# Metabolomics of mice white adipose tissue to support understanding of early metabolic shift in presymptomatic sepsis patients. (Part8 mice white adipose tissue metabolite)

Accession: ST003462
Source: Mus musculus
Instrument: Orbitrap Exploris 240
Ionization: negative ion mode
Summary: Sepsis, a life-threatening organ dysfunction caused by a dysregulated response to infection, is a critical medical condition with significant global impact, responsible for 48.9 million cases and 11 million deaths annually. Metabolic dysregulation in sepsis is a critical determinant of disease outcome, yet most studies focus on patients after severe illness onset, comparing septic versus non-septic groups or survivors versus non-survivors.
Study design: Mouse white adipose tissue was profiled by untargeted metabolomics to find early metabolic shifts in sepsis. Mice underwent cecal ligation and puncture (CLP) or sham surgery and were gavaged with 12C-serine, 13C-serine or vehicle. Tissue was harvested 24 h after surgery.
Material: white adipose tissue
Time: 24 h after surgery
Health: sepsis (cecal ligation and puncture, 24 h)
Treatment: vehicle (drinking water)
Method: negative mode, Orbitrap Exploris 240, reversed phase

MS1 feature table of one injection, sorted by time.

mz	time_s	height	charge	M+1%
383.232	241	4.5e4	-	-
369.189	241	4.5e4	-	-
484.189	241	4.4e4	-	-
589.369	241	4.3e4	-	-
377.223	241	4.3e4	-	-
397.215	241	4.2e4	-	-
242.091	241	3.8e4	-	-
474.370	241	3.6e4	-	-
543.158	241	3.4e4	-	-
443.220	241	3.2e4	-	-
303.071	241	3.1e4	-	-
309.071	241	3.1e4	-	-
378.212	241	9.7e4	-	-
298.050	241	9.2e4	-	-
493.211	241	8.1e4	-	-
403.008	241	7.5e4	-	-
302.063	241	7.0e4	-	-
300.992	241	6.1e4	-	-
103.920	241	6.1e4	-	-
424.217	241	5.5e4	-	-
447.206	241	4.1e4	-	-
166.051	241	3.2e4	-	-
304.869	242	2.0e5	1	17
348.859	242	2.0e5	-	-
353.060	242	1.9e5	-	-
399.065	242	1.4e5	1	14
606.944	242	1.2e5	1	37
343.031	242	8.4e4	-	-
138.907	242	7.9e4	-	-
274.038	242	7.2e4	-	-
158.908	242	5.9e4	-	-
213.918	242	5.4e4	-	-
330.072	242	4.9e4	-	-
283.060	242	4.4e4	-	-
185.947	242	3.7e4	-	-
398.059	242	3.6e4	-	-
352.053	242	3.6e4	-	-
443.005	242	3.4e4	-	-
274.859	243	7.0e4	-	-
153.900	243	5.2e4	-	-
170.833	244	5.3e4	-	-
210.884	244	3.5e4	-	-
155.910	246	4.7e4	-	-
153.913	247	1.8e5	-	-
189.871	247	1.2e5	-	-
143.884	247	7.5e4	-	-
220.909	247	6.4e4	-	-
145.881	247	4.9e4	-	-
119.908	247	4.5e4	-	-
228.897	247	3.4e4	-	-
159.860	247	3.4e4	-	-
219.863	248	1.9e5	-	-
163.847	248	1.7e5	-	-
187.874	248	1.6e5	-	-
165.844	248	5.4e4	-	-
157.863	248	3.9e4	-	-
195.907	248	3.5e4	-	-
455.758	248	3.3e4	-	-
208.935	248	3.1e4	-	-
161.850	249	1.6e5	-	-
223.902	249	1.6e5	-	-
173.926	249	1.0e5	-	-
248.904	249	1.0e5	-	-
91.912	249	9.3e4	-	-
141.912	249	6.4e4	-	-
171.879	249	4.3e4	-	-
295.882	249	3.9e4	-	-
106.944	249	3.4e4	-	-
199.899	249	1.9e5	-	-
233.931	249	1.7e5	-	-
101.941	249	1.7e5	-	-
303.913	249	1.1e5	-	-
213.873	249	1.1e5	-	-
293.885	249	1.1e5	-	-
252.916	249	9.9e4	-	-
123.878	249	8.3e4	-	-
265.890	249	8.2e4	-	-
275.919	249	8.1e4	-	-
242.887	249	8.1e4	-	-
352.853	249	7.6e4	-	-
160.893	249	6.5e4	-	-
159.894	249	6.1e4	-	-
122.894	249	5.6e4	-	-
240.872	249	5.6e4	-	-
210.879	249	4.7e4	-	-
161.894	249	4.3e4	-	-
117.936	249	4.2e4	-	-
315.864	249	4.0e4	-	-
173.876	249	3.1e4	-	-
143.935	250	1.5e5	-	-
238.875	250	1.5e5	-	-
275.010	250	1.2e5	-	-
136.902	250	5.1e4	-	-
309.856	250	4.2e4	-	-
263.866	250	4.1e4	-	-
512.794	250	3.8e4	-	-
469.781	250	3.4e4	-	-
88.933	250	3.1e4	-	-
276.018	251	5.8e4	-	-
463.793	251	4.7e4	1	32
164.895	251	4.2e4	-	-
264.981	251	3.2e4	-	-
136.863	252	1.3e5	-	-
162.893	252	8.6e4	-	-
496.790	252	6.1e4	-	-
156.895	252	4.7e4	-	-
98.907	252	4.3e4	-	-
500.784	252	4.3e4	-	-
509.797	252	3.4e4	-	-
511.793	252	1.4e5	-	-
656.715	252	1.1e5	1	31
498.785	252	5.8e4	-	-
159.869	252	4.0e4	-	-
455.787	253	3.5e4	-	-
461.795	253	3.5e4	1	35
190.888	254	3.7e4	-	-
158.893	254	3.4e4	-	-
234.928	254	7.9e4	-	-
257.914	256	9.6e4	-	-
234.956	256	8.1e4	-	-
380.886	256	8.1e4	-	-
279.954	256	7.6e4	-	-
397.889	256	4.5e4	-	-
325.959	256	4.4e4	-	-
426.892	256	3.9e4	-	-
302.943	256	3.2e4	-	-
232.930	256	1.4e5	-	-
285.909	256	4.4e4	-	-
255.936	256	3.5e4	-	-
117.019	257	7.4e4	-	-
251.913	258	3.1e4	-	-
316.801	259	3.2e4	-	-
197.890	260	5.9e4	-	-
137.036	261	9.8e4	-	-
453.786	261	8.0e4	-	-
253.965	262	3.4e4	-	-
136.863	263	1.2e5	-	-
324.989	263	1.2e5	-	-
180.067	264	1.1e5	-	-
325.997	264	7.5e4	-	-
350.937	264	7.0e4	-	-
360.965	264	6.0e4	-	-
352.934	264	4.4e4	-	-
572.080	265	7.3e4	-	-
285.853	266	3.7e4	-	-
116.928	267	1.9e5	-	-
656.715	267	9.5e4	-	-
498.785	267	5.8e4	-	-
283.856	267	5.8e4	-	-
157.872	268	1.6e5	-	-
664.057	270	1.2e5	-	-
343.995	270	9.0e4	1	14
633.127	270	8.5e4	-	-
339.838	270	7.4e4	-	-
191.020	270	7.1e4	-	-
687.046	270	4.5e4	-	-
237.934	271	1.7e5	-	-
247.962	271	1.5e5	-	-
227.905	271	1.2e5	-	-
229.902	271	8.6e4	-	-
764.989	271	6.2e4	-	-
239.931	271	5.8e4	-	-
296.956	273	1.8e5	-	-
313.959	273	1.8e5	-	-
265.019	273	1.7e5	-	-
303.930	273	8.7e4	-	-
286.928	273	7.3e4	-	-
276.899	273	6.8e4	-	-
341.954	273	5.7e4	-	-
337.960	273	4.4e4	-	-
152.023	273	4.2e4	-	-
396.881	273	3.7e4	-	-
250.951	273	7.3e4	-	-
119.908	273	4.0e4	-	-
318.938	273	4.0e4	-	-
248.925	274	2.1e5	-	-
250.922	274	1.4e5	-	-
442.157	274	5.1e4	-	-
371.921	276	2.0e5	-	-
365.932	276	1.3e5	-	-
445.944	276	1.2e5	-	-
200.057	276	1.6e5	-	-
390.933	276	1.5e5	1	14
488.917	276	1.2e5	-	-
385.989	276	1.0e5	-	-
375.960	276	1.0e5	-	-
331.036	276	8.5e4	-	-
400.962	276	8.3e4	-	-
455.972	276	7.9e4	-	-
427.938	276	6.2e4	-	-
394.946	276	6.0e4	-	-
111.020	276	5.7e4	-	-
437.967	276	5.7e4	-	-
487.909	276	5.6e4	-	-
302.045	276	5.1e4	-	-
410.975	276	4.7e4	-	-
426.910	276	4.3e4	-	-
404.975	276	3.3e4	-	-
126.905	276	3.2e4	-	-
153.031	276	3.1e4	-	-
